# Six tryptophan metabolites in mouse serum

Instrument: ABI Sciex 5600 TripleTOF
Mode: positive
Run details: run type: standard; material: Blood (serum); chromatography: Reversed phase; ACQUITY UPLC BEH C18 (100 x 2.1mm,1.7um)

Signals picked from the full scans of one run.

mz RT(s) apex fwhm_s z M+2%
137.988 518 3.2e1 16 - -
217.956 521 3.1e2 8 - -
277.105 521 1.5e2 16 - -
417.209 521 1.1e2 13 - -
393.208 521 7.3e1 36 - -
457.266 521 7.3e1 28 - -
327.077 521 6.0e1 41 - -
213.146 521 5.9e1 23 - -
251.127 521 5.4e1 41 - -
123.116 521 3.9e1 10 - -
245.099 523 3.3e1 18 - -
125.964 526 1.1e2 34 - -
437.238 526 7.7e1 13 - -
204.099 526 7.6e1 73 - -
373.186 526 6.4e1 31 - -
157.122 526 3.9e1 39 - -
358.201 528 2.2e2 44 - -
163.076 528 1.9e2 57 - -
197.079 528 1.5e2 16 - -
436.343 528 1.5e2 31 - -
235.173 528 1.4e2 21 - -
247.094 528 8.1e1 16 - -
267.122 528 7.6e1 28 - -
183.963 528 7.0e1 26 - -
52.005 528 3.9e1 75 - -
481.266 531 7.6e1 60 - -
397.182 531 6.5e1 54 - -
184.885 531 4.2e1 47 - -
275.163 534 1.3e2 47 - -
349.178 534 9.9e1 21 - -
256.079 534 9.4e1 26 - -
251.164 534 8.7e1 21 - -
171.100 534 8.2e1 67 - -
179.105 534 7.6e1 73 - -
333.141 534 6.0e1 41 - -
88.075 534 3.6e1 21 - -
417.164 536 5.2e2 18 - -
151.113 536 1.7e2 10 - -
221.152 536 1.4e2 10 - -
253.142 536 1.3e2 21 - -
184.985 536 1.3e2 78 - -
253.910 536 1.2e2 16 - -
301.143 536 1.1e2 23 - -
295.150 536 1.1e2 10 - -
148.932 536 1.0e2 13 - -
77.342 536 1.0e2 28 - -
185.081 536 8.4e1 47 - -
83.940 536 8.0e1 49 - -
348.886 539 8.9e1 57 - -
356.282 539 6.8e1 34 - -
112.955 541 1.3e3 466 - -
257.145 541 1.7e2 54 - -
807.574 541 1.6e2 28 - -
241.884 541 1.5e2 39 - -
156.042 541 1.4e2 13 - -
359.204 541 1.3e2 18 - -
209.944 541 1.0e2 31 - -
274.093 541 1.0e2 36 - -
138.978 541 9.7e1 31 - -
110.960 541 9.3e1 202 - -
313.905 541 8.8e1 26 - -
781.557 541 7.7e1 36 - -
169.085 541 7.4e1 49 - -
384.252 541 5.8e1 39 - -
296.863 541 4.2e1 10 - -
186.117 544 3.7e1 13 - -
222.147 547 2.2e2 10 - -
200.164 547 8.5e1 13 - -
155.107 547 5.7e1 44 - -
293.171 547 5.5e1 49 - -
140.994 549 7.2e1 67 - -
223.131 549 6.0e1 31 - -
221.115 549 4.5e1 21 - -
195.121 549 4.0e1 36 - -
191.935 552 7.5e1 34 - -
369.189 552 7.4e1 62 - -
273.169 552 6.7e1 16 - -
310.112 557 1.7e2 23 - -
237.109 557 1.6e2 28 - -
293.136 557 1.2e2 23 - -
140.991 557 9.2e1 21 - -
211.133 557 9.1e1 18 - -
290.857 557 8.1e1 10 - -
226.908 557 7.7e1 16 - -
157.966 557 6.9e1 28 - -
349.198 557 6.9e1 13 - -
69.014 557 6.6e1 23 - -
167.071 557 6.2e1 26 - -
158.095 557 5.8e1 16 - -
235.132 557 5.6e1 21 - -
218.111 557 4.3e1 21 - -
98.995 557 3.7e1 16 - -
206.947 557 3.2e1 23 - -
210.939 560 4.8e1 39 - -
139.989 560 4.1e1 13 - -
301.164 562 6.4e1 28 - -
56.050 562 5.9e1 49 - -
293.855 565 1.3e2 88 - -
301.074 565 1.1e2 57 - -
261.131 565 1.0e2 70 - -
536.164 565 8.6e1 28 - -
181.929 565 7.9e1 21 - -
239.126 565 7.4e1 18 - -
240.094 565 5.1e1 18 - -
125.092 565 4.9e1 23 - -
87.936 565 4.5e1 18 - -
79.997 565 4.0e1 47 - -
255.059 567 1.7e2 23 - -
327.075 567 1.5e2 26 - -
356.277 567 1.3e2 28 - -
389.249 567 1.2e2 10 - -
371.102 567 1.1e2 39 - -
784.589 567 1.0e2 18 - -
279.120 567 8.6e1 44 - -
167.107 567 7.5e1 23 - -
215.126 567 7.5e1 18 - -
251.161 567 6.6e1 21 - -
59.049 567 3.8e1 31 - -
219.097 567 3.1e1 16 - -
235.130 570 8.8e1 13 - -
269.136 570 6.9e1 18 - -
276.120 570 5.1e1 26 - -
109.100 570 4.8e1 47 - -
88.075 570 4.8e1 36 - -
91.054 570 3.9e1 23 - -
55.008 572 2.4e2 153 - -
417.159 572 6.4e1 23 - -
301.145 575 3.2e2 18 - -
315.179 575 3.0e2 18 - -
313.147 575 2.9e2 16 - -
135.925 575 2.0e2 16 - -
238.177 575 2.0e2 10 - -
128.970 575 1.6e2 47 - -
234.096 575 1.3e2 26 - -
183.071 575 1.1e2 44 - -
72.081 575 7.9e1 28 - -
179.107 575 5.8e1 23 - -
111.967 575 3.9e1 31 - -
337.168 575 3.8e1 18 - -
190.933 578 4.2e2 321 - -
128.951 578 2.6e2 277 - -
309.201 578 2.5e2 23 1 -
236.167 578 1.7e2 34 - -
199.094 578 1.3e2 36 - -
363.075 578 1.3e2 28 - -
253.181 578 1.2e2 21 - -
195.136 578 1.0e2 18 - -
285.881 578 9.9e1 67 - -
393.207 578 8.7e1 39 - -
296.866 578 7.6e1 16 - -
209.082 578 6.0e1 18 - -
110.008 578 5.4e1 98 - -
87.924 578 4.5e1 28 - -
295.152 580 2.0e2 10 - -
171.993 580 1.5e2 36 - -
285.130 580 1.3e2 31 - -
62.866 580 1.1e2 13 - -
243.884 580 1.0e2 52 - -
144.064 580 9.2e1 44 - -
235.097 580 8.8e1 39 - -
274.095 580 8.7e1 18 - -
134.081 580 8.1e1 54 - -
212.882 580 7.7e1 23 - -
227.126 580 6.6e1 21 - -
74.060 580 6.0e1 26 - -
153.127 580 5.9e1 75 - -
109.944 580 5.0e1 54 - -
125.986 580 4.7e1 23 - -
221.116 580 4.4e1 39 - -
393.297 583 2.3e2 49 - -
414.268 583 1.7e2 31 - -
290.856 583 1.4e2 23 - -
251.125 583 1.4e2 36 - -
273.167 583 1.3e2 10 - -
305.154 583 1.2e2 10 - -
782.563 583 1.1e2 36 - -
537.166 583 1.1e2 21 - -
215.089 583 1.0e2 31 - -
165.090 583 6.7e1 62 - -
315.147 585 4.7e1 21 - -
239.127 588 9.2e1 13 - -
369.189 588 5.8e1 13 - -
115.939 588 5.8e1 73 - -
139.112 588 5.1e1 18 - -
111.079 588 3.8e1 10 - -
403.230 588 3.7e1 28 - -
437.231 591 8.0e1 16 - -
251.163 591 6.0e1 21 - -
349.181 591 5.9e1 23 - -
83.940 591 4.1e1 13 - -
267.159 593 5.6e1 28 - -
297.132 593 5.1e1 16 - -
136.061 593 4.8e1 21 - -
389.250 596 6.6e2 16 1 -
781.550 596 1.8e2 31 - -
784.585 596 1.6e2 16 - -
367.268 596 1.3e2 16 - -
171.099 596 7.8e1 67 - -
177.054 596 6.2e1 21 - -
114.091 596 5.7e1 34 - -
306.892 596 4.2e1 18 - -
191.128 601 5.4e2 8 - -
262.049 601 2.8e2 8 - -
209.943 601 7.1e1 28 - -
403.185 604 4.0e2 16 - -
341.093 604 1.6e2 18 - -
129.052 604 1.1e2 65 - -
335.156 604 1.1e2 23 - -
137.963 604 7.8e1 119 - -
542.240 606 1.0e2 13 - -
353.156 606 9.9e1 23 - -
195.137 606 7.7e1 31 - -
154.966 606 7.5e1 34 - -
397.183 606 6.3e1 21 - -
169.122 606 5.2e1 21 - -
425.167 609 4.5e2 13 1 -
760.574 609 3.9e2 23 - -
499.206 609 1.8e2 16 - -
131.967 609 1.4e2 23 - -
229.138 609 1.2e2 8 - -
109.100 609 1.2e2 10 - -
193.083 609 9.1e1 36 - -
117.959 609 8.0e1 65 - -
205.086 609 7.9e1 21 - -
151.075 609 7.5e1 16 - -
155.107 609 6.2e1 23 - -
139.076 609 6.2e1 34 - -
80.049 609 4.7e1 124 - -
245.077 611 2.1e2 21 - -
544.333 611 1.8e2 16 - -
215.089 611 1.7e2 18 - -
371.316 611 1.6e2 23 - -
100.956 611 1.5e2 18 - -
193.158 611 1.3e2 18 - -
394.301 611 9.6e1 23 - -
250.183 611 7.7e1 28 - -
207.100 611 7.5e1 23 - -
393.207 614 1.2e2 23 - -
253.909 614 1.0e2 47 - -
265.178 614 9.5e1 21 - -
223.168 614 9.3e1 39 - -
160.960 614 9.0e1 34 - -
233.078 614 7.6e1 36 - -
79.996 614 6.0e1 67 - -
140.997 614 5.3e1 26 - -
257.138 617 4.9e2 10 - -
366.140 617 2.5e2 26 - -
141.069 617 1.7e2 21 - -
301.140 617 1.7e2 26 - -
209.115 617 1.1e2 41 - -
332.097 617 1.1e2 21 - -
67.022 617 1.0e2 26 - -
148.933 617 7.2e1 26 - -
184.058 619 2.3e2 233 - -
255.059 619 2.3e2 18 - -
502.291 619 2.1e2 18 - -
279.091 619 1.8e2 26 - -
355.110 619 1.6e2 23 - -
186.982 619 1.5e2 23 - -
365.133 619 1.2e2 16 - -
139.987 619 1.1e2 36 - -
135.926 619 1.1e2 21 - -
371.101 619 9.1e1 39 - -
309.169 619 8.3e1 54 - -
121.064 619 6.1e1 16 - -
481.262 622 6.3e1 18 - -
125.094 622 5.0e1 70 - -
321.005 627 9.3e2 10 - -
236.163 627 6.4e2 13 1 -
174.960 627 4.1e2 10 - -
214.179 627 2.4e2 16 - -
373.189 627 7.5e1 21 - -
833.583 627 6.7e1 21 - -
225.110 627 5.6e1 21 - -
207.136 629 2.4e2 16 - -
309.133 629 1.7e2 31 - -
303.883 629 1.6e2 16 - -
403.189 629 1.5e2 18 - -
279.158 629 1.3e2 57 - -
243.883 629 1.3e2 10 - -
367.266 629 1.2e2 23 - -
359.204 629 1.2e2 18 - -
191.104 629 1.2e2 10 - -
177.056 629 1.1e2 18 - -
279.118 629 9.8e1 16 - -
125.986 629 9.5e1 39 - -
56.156 629 7.3e1 62 - -
237.145 629 7.0e1 13 - -
235.130 629 6.0e1 13 - -
221.153 629 5.8e1 21 - -
87.924 629 4.3e1 31 - -
197.117 629 4.1e1 16 - -
209.941 632 5.5e1 26 - -
213.146 635 7.4e2 8 - -
191.934 635 1.6e2 13 - -
274.091 635 9.8e1 26 - -
445.122 635 8.9e1 23 - -
348.888 635 8.5e1 21 - -
229.142 635 8.0e1 16 - -
167.107 635 5.7e1 49 - -
536.166 637 5.9e1 23 - -
114.091 637 4.5e1 31 - -
215.124 642 8.4e1 28 - -
234.096 642 5.8e1 31 - -
129.052 642 5.6e1 26 - -
273.108 645 4.8e1 21 - -
227.125 648 5.1e2 10 - -
275.162 648 7.8e1 18 - -
225.914 648 4.5e1 26 - -
139.988 648 4.4e1 10 - -
275.889 650 1.4e2 67 - -
257.143 650 1.4e2 16 - -
315.177 650 1.4e2 21 - -
291.157 650 1.0e2 28 - -
355.110 650 9.2e1 31 - -
253.179 650 8.3e1 73 - -
160.965 650 7.4e1 16 - -
151.112 650 7.0e1 52 - -
327.141 650 6.7e1 23 - -
148.932 650 5.9e1 28 - -
221.115 650 4.4e1 16 - -
88.076 650 4.1e1 47 - -
261.108 653 4.1e2 16 - -
239.089 653 3.3e2 21 - -
329.158 653 2.4e2 13 - -
253.141 653 2.1e2 16 - -
313.143 653 2.0e2 54 - -
393.296 653 1.9e2 21 - -
293.855 653 1.8e2 34 - -
167.915 653 1.7e2 13 - -
237.108 653 1.7e2 31 - -
136.062 653 1.2e2 28 - -
327.079 653 1.1e2 31 - -
191.129 653 1.0e2 67 - -
290.858 653 8.8e1 62 - -
56.049 653 5.8e1 47 - -
115.939 653 5.5e1 31 - -
341.094 655 3.1e2 16 - -
55.011 655 2.7e2 13 - -
145.955 655 2.6e2 16 - -
249.185 655 2.2e2 31 - -
227.182 655 2.0e2 26 - -
293.134 655 1.9e2 13 - -
223.171 655 1.3e2 16 - -
136.114 655 9.9e1 16 - -
305.158 655 8.7e1 39 - -
211.096 655 5.6e1 28 - -
809.583 658 2.8e2 31 - -
309.204 658 2.3e2 57 - -
307.151 658 2.3e2 18 - -
138.979 658 2.0e2 18 - -
273.167 658 1.9e2 16 - -
123.081 658 1.9e2 16 - -
329.155 658 1.7e2 18 - -
275.125 658 1.3e2 23 - -
349.185 658 1.0e2 31 - -
303.888 658 9.6e1 21 - -
101.964 658 9.5e1 75 - -
261.146 658 7.8e1 21 - -
478.293 658 7.6e1 41 - -
611.182 658 6.8e1 26 - -
373.220 661 4.0e2 18 - -
193.159 661 3.2e2 10 - -
255.056 661 2.0e2 18 - -
156.965 661 1.9e2 65 - -
397.183 661 1.9e2 18 - -
235.170 661 1.9e2 39 - -
356.276 661 1.6e2 18 - -
358.205 661 1.2e2 16 - -
184.986 661 1.1e2 73 - -
313.907 661 1.1e2 31 - -
333.151 661 9.4e1 26 - -
251.163 661 8.8e1 28 - -
373.185 661 7.8e1 47 - -
97.954 661 7.3e1 34 - -
87.936 661 4.9e1 73 - -
84.497 661 3.9e1 26 - -
233.150 663 1.9e2 10 - -
363.077 663 8.5e1 26 - -
61.007 663 4.3e1 57 - -
187.922 663 4.1e1 23 - -
55.007 666 2.1e2 16 - -
375.850 666 5.8e1 31 - -
165.090 666 5.2e1 16 - -
149.023 668 2.7e2 13 - -
245.079 671 1.7e2 18 - -
303.883 671 1.2e2 62 - -
333.203 671 8.2e1 31 - -
546.344 671 8.1e1 23 - -
299.148 671 8.0e1 16 - -
361.234 671 7.7e1 57 - -
179.108 671 7.4e1 26 - -
291.124 671 6.5e1 16 - -
296.864 671 6.3e1 28 - -
157.085 671 6.2e1 16 - -
285.879 671 6.0e1 16 - -
67.022 671 5.8e1 26 - -
271.094 673 5.3e2 10 - -
437.235 673 2.7e2 23 - -
294.170 673 2.3e2 8 - -
